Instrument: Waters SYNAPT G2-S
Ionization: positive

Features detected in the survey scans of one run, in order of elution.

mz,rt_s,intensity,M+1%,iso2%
101.940,320,5.8e2,-,-
217.105,320,5.6e2,-,-
314.056,320,5.4e2,-,-
160.963,320,4.3e2,-,-
153.066,320,4.1e2,-,-
129.068,320,3.5e2,-,-
111.968,320,3.1e2,-,-
299.091,320,2.7e2,-,-
223.205,320,2.6e2,-,-
179.062,320,2.5e2,-,-
102.955,320,1.7e2,-,-
223.093,323,1.0e3,-,-
141.958,323,8.3e2,-,-
192.948,323,8.0e2,-,-
219.138,323,5.3e2,-,-
177.966,323,4.8e2,-,-
267.059,323,4.7e2,-,-
105.070,323,4.7e2,-,-
193.131,323,3.1e2,-,-
129.981,323,3.1e2,-,-
567.296,323,3.0e2,-,-
181.933,328,8.4e2,-,-
116.951,328,6.8e2,-,-
173.078,328,6.6e2,-,-
130.977,328,4.9e2,-,-
135.080,328,4.4e2,-,-
199.181,328,3.6e2,-,-
179.917,328,3.5e2,-,-
286.922,328,3.3e2,-,-
117.935,332,9.6e2,-,-
171.149,332,9.1e2,-,-
233.115,332,7.1e2,-,-
173.983,332,6.2e2,-,-
168.102,332,4.8e2,-,-
137.096,332,4.0e2,-,-
136.931,332,3.9e2,-,-
159.079,332,2.9e2,-,-
182.057,332,2.7e2,-,-
289.141,332,2.7e2,-,-
273.166,332,2.5e2,-,-
